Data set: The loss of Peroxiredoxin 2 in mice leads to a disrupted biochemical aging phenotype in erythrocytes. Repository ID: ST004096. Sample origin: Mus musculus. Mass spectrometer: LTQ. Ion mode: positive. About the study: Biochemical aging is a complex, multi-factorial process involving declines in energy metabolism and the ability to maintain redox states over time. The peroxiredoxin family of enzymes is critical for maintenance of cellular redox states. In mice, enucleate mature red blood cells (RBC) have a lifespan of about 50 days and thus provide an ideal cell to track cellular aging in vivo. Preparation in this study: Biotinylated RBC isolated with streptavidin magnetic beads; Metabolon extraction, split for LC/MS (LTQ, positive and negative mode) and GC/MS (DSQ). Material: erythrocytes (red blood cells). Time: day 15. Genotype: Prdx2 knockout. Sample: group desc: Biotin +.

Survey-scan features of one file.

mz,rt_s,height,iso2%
359.3,311,4.9e6,3
336.8,311,7.0e5,-
472.3,311,8.3e4,-
368.3,311,7.2e4,-
389.3,311,1.9e5,-
732.3,311,1.1e5,-
324.3,312,2.7e7,3
647.0,312,3.1e6,7
764.3,312,2.8e5,12
384.2,312,2.7e5,-
340.9,312,2.2e5,-
376.3,312,1.6e5,-
340.2,312,9.5e4,-
837.3,312,7.3e4,-
323.5,312,3.2e6,-
346.3,312,2.8e6,4
669.3,312,1.9e6,12
668.5,312,7.1e5,-
646.1,312,5.9e5,-
322.5,312,4.2e5,-
345.4,312,3.0e5,-
375.3,312,1.4e5,-
645.1,312,1.2e5,-
763.6,312,1.2e5,-
382.3,312,9.5e4,-
341.4,312,9.1e4,-
746.3,313,6.8e5,12
383.0,313,2.7e5,-
777.7,313,1.3e5,-
321.4,313,9.8e4,-
320.3,313,7.8e4,-
394.5,313,1.2e5,-
426.2,314,9.5e4,-
278.1,314,7.5e4,-
358.1,314,7.7e4,-
760.4,314,7.3e4,-
260.0,314,3.0e5,-
367.3,314,1.7e5,-
297.2,314,1.2e5,-
243.2,314,1.0e5,-
258.1,314,1.0e5,-
292.1,314,9.5e4,-
291.3,314,8.4e4,-
774.4,316,1.2e5,-
272.2,316,1.3e5,-
329.9,317,1.0e6,5
441.3,317,3.6e5,-
322.3,317,3.2e5,-
313.0,317,2.6e5,-
335.2,317,2.1e5,-
752.7,317,2.0e5,-
329.2,317,1.8e5,-
372.0,317,1.7e5,18
747.5,317,1.4e5,-
344.2,317,9.9e4,-
336.3,317,8.1e4,-
747.0,317,1.2e5,-
433.6,317,9.6e4,-
752.2,317,8.6e4,-
746.1,317,7.2e4,-
419.0,317,1.4e6,-
290.1,317,1.3e5,-
278.5,317,7.9e4,-
830.7,317,7.3e4,-
279.1,318,9.9e5,-
859.0,318,5.2e5,18
853.1,318,3.5e5,-
853.7,318,2.5e5,25
301.2,318,2.1e5,-
337.9,318,2.1e5,-
434.2,318,1.5e5,-
719.1,318,1.4e5,-
442.3,318,1.1e5,-
436.8,318,8.7e4,-
296.0,318,8.5e4,-
295.1,318,7.8e4,-
712.8,318,7.5e4,-
852.0,318,7.3e4,-
718.4,318,7.2e4,-
435.5,318,5.2e5,-
858.2,318,8.0e4,-
274.1,319,4.1e5,-
399.2,319,2.0e5,-
477.9,319,2.0e5,-
257.2,319,1.8e5,-
311.3,319,1.7e5,-
273.4,319,1.4e5,-
305.9,319,1.3e5,-
386.2,319,1.1e5,-
728.8,319,1.1e5,27
421.2,319,9.5e4,-
835.0,319,7.6e4,-
200.2,319,9.8e4,-
378.2,319,7.5e4,-
376.0,321,1.6e5,-
381.3,321,1.1e5,-
400.1,321,4.7e5,-
405.3,321,1.8e5,-
418.4,321,9.9e4,-
290.1,321,1.5e5,-
289.4,321,9.5e4,-
396.2,322,1.0e6,8
401.3,322,3.3e5,22
300.2,322,8.9e4,-
785.5,322,7.3e4,-
344.2,322,1.2e5,-
768.3,322,1.0e5,-
551.7,322,9.5e4,-
385.3,322,8.6e4,-
304.1,323,2.8e5,-
380.1,323,1.9e5,-
302.1,323,1.6e5,-
288.1,323,1.1e5,-
382.2,323,9.7e4,-
520.1,323,4.2e5,10
525.4,323,2.0e5,-
394.5,323,1.4e5,-
458.1,323,7.7e4,-
102.2,323,4.0e5,-
814.6,323,8.8e4,-
413.2,324,8.7e4,-
414.2,324,8.2e4,-
720.5,324,7.8e4,-
214.3,324,2.9e5,-
348.1,324,1.2e5,-
782.4,324,1.1e5,-
352.1,325,4.3e5,-
357.3,325,9.4e4,-
351.4,325,8.4e4,-
472.1,325,6.5e5,5
380.2,325,2.7e5,-
477.4,325,1.8e5,-
740.3,325,9.1e4,-
444.1,325,1.2e5,-
534.2,325,8.2e4,-
526.1,326,1.4e6,7
548.2,326,2.1e5,-
130.2,326,8.8e4,-
568.4,326,7.2e4,-
544.3,326,3.5e5,-
470.2,326,2.6e5,-
566.3,326,9.6e4,-
475.4,326,7.9e4,-
502.1,326,2.1e6,6
524.3,326,3.0e5,-
456.2,326,9.9e4,-
450.1,326,9.5e4,-
460.3,326,8.0e4,-
520.3,327,4.3e5,-
318.1,327,1.7e5,-
542.3,327,1.4e5,-
812.4,327,1.2e5,-
426.0,327,5.0e5,-
478.1,327,1.9e5,-
365.4,327,1.1e5,-
766.4,327,7.6e4,-
634.5,328,1.6e5,14
400.1,328,1.5e5,-
678.3,328,1.2e5,-
411.3,328,1.1e5,-
468.0,328,8.2e4,-
414.2,328,8.3e5,5
458.2,328,7.4e5,-
382.2,328,3.1e5,-
528.1,328,2.9e5,22
463.4,328,2.5e5,-
546.3,328,2.4e5,-
590.3,328,2.0e5,17
431.3,328,1.4e5,-
323.4,328,1.9e5,-
507.4,328,1.2e5,-
424.2,328,8.2e4,-
307.0,329,1.7e6,3
329.2,329,4.1e5,-
365.9,329,3.8e5,-
370.2,329,1.3e5,-
322.4,329,1.1e5,-
629.3,329,1.1e5,-
326.1,329,8.3e4,-
746.6,329,7.3e4,-
470.1,329,6.6e5,-
475.4,329,1.5e5,-
161.0,329,7.5e4,-
828.6,330,1.2e5,-
411.1,330,1.1e5,-
500.2,330,7.3e4,-
302.0,330,1.7e5,-
303.2,330,1.0e5,-
320.1,330,8.7e4,-
428.1,331,8.0e5,6
496.3,331,6.0e5,-
433.4,331,1.7e5,-
472.2,331,7.7e4,-
454.1,331,2.8e5,-
420.2,331,2.6e5,-
425.4,331,1.9e5,-
362.1,332,4.8e5,-
367.3,332,1.6e5,-
722.2,332,1.5e5,19
345.1,332,1.1e5,-
